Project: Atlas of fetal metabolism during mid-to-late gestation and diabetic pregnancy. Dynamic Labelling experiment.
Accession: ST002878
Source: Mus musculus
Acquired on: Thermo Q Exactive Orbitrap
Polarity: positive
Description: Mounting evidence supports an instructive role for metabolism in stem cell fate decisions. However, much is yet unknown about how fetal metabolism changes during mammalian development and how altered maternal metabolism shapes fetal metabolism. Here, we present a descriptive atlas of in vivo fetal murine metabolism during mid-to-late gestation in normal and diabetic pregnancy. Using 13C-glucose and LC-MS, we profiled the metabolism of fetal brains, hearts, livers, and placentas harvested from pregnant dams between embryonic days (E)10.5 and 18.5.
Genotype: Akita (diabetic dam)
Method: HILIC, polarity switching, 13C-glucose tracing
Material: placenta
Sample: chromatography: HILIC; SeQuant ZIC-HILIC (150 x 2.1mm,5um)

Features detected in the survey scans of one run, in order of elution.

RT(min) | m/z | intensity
5.38 | 476.7156 | 7.0e3
5.38 | 598.6789 | 6.9e3
5.38 | 218.1017 | 6.0e3
5.38 | 124.0392 | 5.6e3
5.38 | 187.1071 | 5.4e3
5.38 | 192.0495 | 5.0e3
5.38 | 538.6778 | 4.7e3
5.38 | 189.1784 | 4.3e3
5.44 | 180.8711 | 5.4e4
5.44 | 234.8390 | 3.5e4
5.44 | 276.8305 | 3.4e4
5.44 | 372.7510 | 2.0e4
5.44 | 113.1092 | 1.7e4
5.44 | 376.7861 | 1.5e4
5.44 | 279.0999 | 1.1e4
5.44 | 192.0102 | 1.0e4
5.44 | 318.7824 | 9.8e3
5.44 | 195.1222 | 8.9e3
5.44 | 271.1642 | 8.5e3
5.44 | 244.1106 | 8.3e3
5.44 | 107.0856 | 8.2e3
5.49 | 84.0812 | 8.0e4
5.49 | 121.0316 | 7.1e4
5.49 | 290.1586 | 4.7e4
5.49 | 104.1072 | 3.4e4
5.49 | 273.0473 | 2.1e4
5.49 | 288.2019 | 2.1e4
5.49 | 200.1210 | 1.4e4
5.49 | 116.1068 | 1.1e4
5.49 | 94.9330 | 1.1e4
5.49 | 202.0704 | 1.1e4
5.49 | 278.8285 | 9.3e3
5.49 | 153.0906 | 9.2e3
5.49 | 187.1260 | 7.9e3
5.49 | 186.2212 | 7.5e3
5.49 | 137.0959 | 7.0e3
5.55 | 118.0652 | 6.4e4
5.55 | 295.9476 | 6.0e4
5.55 | 196.0963 | 5.9e4
5.55 | 134.1172 | 4.1e4
5.55 | 242.0180 | 3.6e4
5.55 | 91.0545 | 3.1e4
5.55 | 121.0646 | 2.8e4
5.55 | 279.9738 | 2.6e4
5.55 | 120.0523 | 2.5e4
5.55 | 252.8043 | 2.1e4
5.55 | 198.0884 | 1.9e4
5.55 | 290.7992 | 1.8e4
5.55 | 163.1324 | 1.7e4
5.55 | 194.1170 | 1.6e4
5.55 | 109.0649 | 1.6e4
5.55 | 270.1185 | 1.4e4
5.55 | 146.1648 | 1.3e4
5.55 | 198.1232 | 1.3e4
5.55 | 350.1001 | 1.0e4
5.55 | 74.0969 | 8.8e3
5.55 | 137.1321 | 7.5e3
5.55 | 290.2678 | 7.2e3
5.55 | 298.2729 | 7.1e3
5.55 | 140.1067 | 5.5e3
5.60 | 192.1224 | 8.9e4
5.60 | 166.0528 | 8.3e4
5.60 | 250.8069 | 4.6e4
5.60 | 240.1082 | 4.4e4
5.60 | 237.1428 | 4.2e4
5.60 | 421.1717 | 4.1e4
5.60 | 168.8617 | 3.4e4
5.60 | 278.0638 | 3.2e4
5.60 | 95.0606 | 2.9e4
5.60 | 226.8201 | 2.1e4
5.60 | 120.1018 | 1.7e4
5.60 | 164.0913 | 1.7e4
5.60 | 234.8331 | 1.6e4
5.60 | 149.0261 | 1.4e4
5.60 | 155.0811 | 1.4e4
5.60 | 137.0594 | 1.1e4
5.60 | 199.1688 | 1.1e4
5.60 | 130.1224 | 9.1e3
5.60 | 230.8148 | 8.6e3
5.60 | 167.1062 | 7.5e3
5.60 | 94.0654 | 7.0e3
5.60 | 169.1218 | 5.5e3
5.65 | 318.8786 | 5.1e4
5.65 | 161.0915 | 2.9e4
5.65 | 262.0676 | 2.6e4
5.65 | 205.1000 | 2.5e4
5.65 | 126.0910 | 2.5e4
5.65 | 163.0530 | 2.5e4
5.65 | 144.0651 | 1.9e4
5.65 | 227.0784 | 1.8e4
5.65 | 190.0494 | 1.7e4
5.65 | 215.1384 | 1.7e4
5.65 | 170.1170 | 1.7e4
5.65 | 247.1276 | 1.5e4
5.65 | 293.0621 | 1.4e4
5.65 | 244.9464 | 1.3e4
5.65 | 222.1118 | 1.0e4
5.65 | 110.0602 | 1.0e4
5.65 | 103.9302 | 9.0e3
5.65 | 81.0703 | 8.6e3
5.65 | 261.1798 | 5.1e3
5.70 | 188.8249 | 8.9e4
5.70 | 336.6891 | 8.9e4
5.70 | 264.7545 | 6.4e4
5.70 | 338.6865 | 6.3e4
5.70 | 224.1120 | 5.3e4
5.70 | 334.6919 | 5.3e4
5.70 | 98.9190 | 4.5e4
5.70 | 134.0809 | 3.8e4
5.70 | 116.0618 | 3.8e4
5.70 | 246.7831 | 3.8e4
5.70 | 340.6839 | 2.3e4
5.70 | 468.5803 | 2.3e4
5.70 | 212.9555 | 2.2e4
5.70 | 116.0802 | 2.0e4
5.70 | 116.0569 | 1.9e4
5.70 | 470.5773 | 1.8e4
5.70 | 245.1058 | 1.8e4
5.70 | 172.8511 | 1.7e4
5.70 | 98.0602 | 1.6e4
5.70 | 394.6481 | 1.4e4
5.70 | 206.1020 | 1.3e4
5.70 | 123.1167 | 1.3e4
5.70 | 96.0891 | 1.1e4
5.70 | 156.1016 | 1.1e4
5.70 | 125.0960 | 9.8e3
5.70 | 121.1010 | 8.8e3
5.76 | 190.8225 | 2.4e4
5.76 | 323.9821 | 1.6e4
5.76 | 258.1326 | 1.4e4
5.76 | 120.0839 | 1.4e4
5.76 | 179.1255 | 1.1e4
5.76 | 472.2381 | 1.1e4
5.76 | 230.1323 | 1.1e4
5.76 | 111.1170 | 1.0e4
5.76 | 195.0873 | 9.4e3
5.76 | 306.0792 | 8.8e3
5.81 | 247.0568 | 8.3e4
5.81 | 191.9817 | 8.2e4
5.81 | 116.0761 | 7.2e4
5.81 | 116.0773 | 4.9e4
5.81 | 90.0916 | 4.3e4
5.81 | 285.0124 | 4.1e4
5.81 | 116.0637 | 3.6e4
5.81 | 306.7730 | 3.4e4
5.81 | 252.8045 | 2.8e4
5.81 | 322.9680 | 2.7e4
5.81 | 308.7711 | 2.0e4
5.81 | 115.9705 | 1.3e4
5.81 | 114.0552 | 1.3e4
5.81 | 327.1568 | 1.2e4
5.81 | 145.1049 | 1.1e4
5.81 | 129.0656 | 1.1e4
5.81 | 80.9542 | 1.0e4
5.81 | 184.1327 | 9.1e3
5.86 | 282.1184 | 8.5e4
5.86 | 276.1431 | 8.0e4
5.86 | 206.1290 | 4.0e4
5.86 | 137.0455 | 2.5e4
5.86 | 128.0703 | 2.5e4
5.86 | 98.9260 | 1.6e4
5.86 | 262.1638 | 1.4e4
5.92 | 152.0704 | 7.8e4
5.92 | 127.0500 | 6.1e4
5.92 | 138.9190 | 5.2e4
5.92 | 229.1174 | 3.7e4
5.92 | 107.0704 | 1.5e4
5.97 | 112.0757 | 7.1e4
6.02 | 229.1539 | 8.0e4
6.13 | 85.0287 | 6.4e4
6.17 | 85.0279 | 9.0e4
6.42 | 88.0760 | 8.5e4
6.42 | 284.0786 | 3.4e4
6.48 | 156.0693 | 8.2e4
6.48 | 221.0415 | 7.0e4
6.48 | 243.9800 | 2.7e4
6.48 | 124.0869 | 2.6e4
6.48 | 810.1293 | 2.6e4
6.48 | 170.0959 | 1.9e4
6.48 | 313.1745 | 1.7e4
6.48 | 400.2424 | 1.6e4
6.48 | 123.0803 | 1.4e4
6.54 | 95.0857 | 7.8e4
6.54 | 231.9877 | 6.7e4
6.54 | 232.8410 | 5.6e4
6.54 | 111.0684 | 5.0e4
6.54 | 178.0582 | 4.9e4
6.54 | 112.0871 | 4.5e4
6.54 | 111.0554 | 4.4e4
6.54 | 116.1069 | 3.4e4
6.54 | 180.8710 | 3.1e4
6.54 | 112.1162 | 2.9e4
6.54 | 216.0140 | 2.6e4
6.54 | 141.1132 | 2.2e4
6.54 | 93.0450 | 2.2e4
6.54 | 383.2161 | 2.2e4
6.54 | 146.9801 | 2.1e4
6.54 | 188.1276 | 2.1e4
6.54 | 138.0658 | 2.1e4
6.54 | 199.1800 | 1.8e4
6.54 | 234.8391 | 1.7e4
6.54 | 276.8306 | 1.7e4
6.54 | 161.9044 | 1.6e4
6.54 | 351.0975 | 9.4e3
6.54 | 113.0709 | 8.6e3
6.54 | 139.1228 | 6.8e3
6.59 | 236.9764 | 8.1e4
6.59 | 309.1280 | 6.0e4
6.59 | 290.9059 | 5.9e4
6.59 | 298.8124 | 5.6e4
6.59 | 216.8672 | 4.2e4
6.59 | 254.9484 | 4.2e4
6.59 | 251.9424 | 3.4e4
6.59 | 139.0499 | 1.4e4
6.59 | 370.7522 | 1.4e4
6.59 | 166.0860 | 1.3e4
6.59 | 222.0966 | 1.1e4
6.59 | 151.1114 | 1.1e4
6.59 | 114.1187 | 1.0e4
6.59 | 170.1171 | 9.8e3
6.59 | 127.0752 | 7.2e3
6.64 | 144.9818 | 4.5e4
6.64 | 249.0363 | 3.5e4
6.64 | 138.9191 | 3.0e4
6.64 | 190.0494 | 2.3e4
6.64 | 282.8384 | 2.1e4
6.64 | 354.7787 | 1.9e4
6.64 | 138.0547 | 1.7e4
6.64 | 199.1688 | 1.2e4
6.64 | 239.1483 | 1.1e4
6.64 | 117.0910 | 6.7e3
6.70 | 90.0548 | 7.7e4
6.70 | 408.0064 | 6.7e4
6.70 | 132.1016 | 6.1e4
6.70 | 426.0457 | 4.2e4
6.70 | 461.9362 | 3.7e4
6.70 | 174.1121 | 2.8e4
6.70 | 272.9762 | 2.6e4
6.70 | 97.0277 | 2.1e4
6.70 | 112.1154 | 2.1e4
6.70 | 163.1325 | 1.9e4
6.70 | 200.8933 | 1.4e4
6.70 | 152.0470 | 1.4e4
6.70 | 260.1709 | 1.2e4
6.70 | 142.1224 | 1.1e4
6.70 | 96.0891 | 1.1e4
6.70 | 240.1417 | 9.6e3
6.70 | 167.1062 | 9.6e3
6.70 | 177.0541 | 8.7e3
6.70 | 113.0597 | 8.5e3
6.75 | 171.0162 | 6.2e4
6.75 | 116.0342 | 5.3e4
6.75 | 192.9981 | 4.8e4
6.75 | 338.1808 | 4.8e4
6.75 | 155.0423 | 4.7e4
6.75 | 223.0804 | 3.1e4
6.75 | 249.0532 | 1.9e4
6.75 | 107.0704 | 1.3e4
6.75 | 220.0811 | 1.1e4
6.75 | 169.0492 | 1.1e4
6.75 | 97.0288 | 1.1e4
6.75 | 137.0958 | 1.0e4
6.75 | 125.0707 | 8.5e3
6.75 | 83.0859 | 7.4e3
6.75 | 181.1218 | 7.0e3
6.80 | 102.0745 | 5.7e4
6.80 | 434.0743 | 4.7e4
6.80 | 103.0778 | 3.6e4
6.80 | 260.9429 | 3.4e4
6.80 | 244.9695 | 3.2e4
6.80 | 172.1157 | 3.0e4
6.80 | 740.0246 | 2.6e4
6.80 | 112.0393 | 2.6e4
6.80 | 168.0053 | 2.4e4
6.80 | 241.1537 | 2.2e4
6.80 | 263.0728 | 2.1e4
6.80 | 250.0396 | 1.6e4
6.80 | 302.0699 | 1.5e4
6.80 | 139.1114 | 1.0e4
6.86 | 167.0213 | 8.7e4
6.86 | 104.1070 | 7.6e4
6.86 | 130.0444 | 7.3e4
6.86 | 386.0441 | 7.0e4
6.86 | 542.0660 | 7.0e4
6.86 | 151.0474 | 6.7e4
6.86 | 219.0968 | 6.5e4
6.86 | 73.7898 | 5.9e4
6.86 | 114.0550 | 5.5e4
6.86 | 131.0470 | 5.4e4
6.86 | 686.0954 | 4.9e4
6.86 | 152.0314 | 4.8e4
6.86 | 272.0753 | 4.7e4
6.86 | 422.1042 | 4.6e4
6.86 | 212.0842 | 3.9e4
6.86 | 524.0556 | 3.9e4
6.86 | 197.0439 | 3.5e4
6.86 | 121.0283 | 2.9e4
6.86 | 252.1432 | 2.5e4
6.86 | 250.0367 | 1.9e4
6.86 | 191.0398 | 1.6e4
6.86 | 724.0503 | 1.4e4
6.86 | 221.0238 | 1.0e4
6.86 | 157.0968 | 1.0e4
6.86 | 109.0761 | 9.7e3
6.86 | 153.1271 | 9.4e3
6.86 | 143.0813 | 6.9e3
6.91 | 209.0681 | 7.9e4
6.91 | 190.0705 | 6.8e4
6.91 | 174.0868 | 5.9e4
6.91 | 219.1332 | 4.7e4
6.91 | 250.1494 | 4.1e4
6.91 | 225.0459 | 3.6e4
6.91 | 401.2126 | 3.3e4
6.91 | 215.0544 | 2.5e4
6.91 | 168.0684 | 2.0e4
6.91 | 314.1456 | 1.1e4
6.91 | 187.1259 | 8.8e3
6.96 | 203.0520 | 7.6e4
6.96 | 179.0480 | 7.3e4
6.96 | 330.0713 | 7.2e4
6.96 | 276.1953 | 3.3e4
6.96 | 368.0272 | 2.2e4
6.96 | 99.0555 | 2.0e4
6.96 | 235.0798 | 1.7e4
7.02 | 361.0860 | 6.0e4
7.02 | 86.0963 | 4.8e4
7.02 | 445.1610 | 4.6e4
7.06 | 223.9714 | 6.5e4
7.06 | 92.0167 | 5.0e4
7.06 | 71.0726 | 3.3e4
7.06 | 230.9214 | 3.2e4
7.11 | 507.1517 | 8.9e4
7.11 | 95.0858 | 7.9e4
7.11 | 515.2106 | 5.0e4
7.11 | 484.1125 | 4.5e4
7.11 | 491.1780 | 4.4e4
7.11 | 249.1550 | 4.2e4
7.11 | 74.0156 | 3.1e4
7.11 | 940.8834 | 2.9e4
7.11 | 71.0717 | 2.9e4
7.11 | 74.0969 | 2.3e4
7.16 | 72.0556 | 8.6e4
7.16 | 87.0790 | 7.6e4
7.16 | 306.0063 | 6.0e4
7.16 | 336.0858 | 5.1e4
7.16 | 130.1590 | 4.1e4
7.16 | 367.1487 | 2.6e4
7.21 | 272.0447 | 4.1e4
7.21 | 98.9827 | 3.1e4
7.26 | 471.1019 | 8.4e4
7.26 | 83.0608 | 4.9e4
7.32 | 173.0917 | 9.0e4
7.32 | 193.9822 | 8.4e4
7.32 | 330.1381 | 8.1e4
7.32 | 74.0241 | 7.0e4
7.32 | 295.1014 | 6.5e4
7.32 | 441.1818 | 5.4e4
7.32 | 335.0934 | 5.1e4
7.32 | 86.0967 | 4.7e4
7.32 | 245.1124 | 4.4e4
7.32 | 209.9559 | 3.5e4
7.32 | 178.0585 | 2.4e4
7.32 | 177.1230 | 2.3e4
7.32 | 127.0864 | 2.0e4
7.32 | 422.1038 | 1.7e4
7.32 | 120.1019 | 1.6e4
7.37 | 98.9836 | 4.3e4
7.37 | 266.1227 | 3.8e4
7.37 | 212.1040 | 3.8e4
7.37 | 246.1802 | 3.0e4
7.37 | 274.0679 | 1.6e4
7.37 | 280.2625 | 1.2e4
7.37 | 112.0757 | 1.1e4
7.42 | 198.0521 | 7.5e4
7.42 | 162.9554 | 6.9e4
7.42 | 483.1092 | 6.2e4
7.42 | 100.1123 | 6.1e4
7.42 | 254.0181 | 6.0e4
7.42 | 207.0581 | 4.7e4
7.42 | 227.1132 | 4.0e4
7.42 | 184.0585 | 3.5e4
7.42 | 412.1115 | 3.4e4
7.42 | 300.0052 | 3.0e4
7.42 | 276.0000 | 3.0e4
7.42 | 184.0888 | 2.8e4
7.42 | 425.0425 | 2.8e4
7.42 | 112.1078 | 2.2e4
7.42 | 345.1040 | 2.1e4
7.42 | 111.0747 | 1.7e4
7.42 | 285.1184 | 1.4e4
7.42 | 157.0735 | 1.3e4
7.42 | 396.1631 | 1.3e4
7.42 | 96.0891 | 1.1e4
7.48 | 297.0336 | 6.7e4
7.48 | 384.1135 | 5.5e4
7.48 | 160.9667 | 4.4e4
7.48 | 212.1051 | 3.7e4
7.48 | 260.0262 | 3.4e4
7.48 | 184.1004 | 2.2e4
7.48 | 319.0149 | 2.1e4
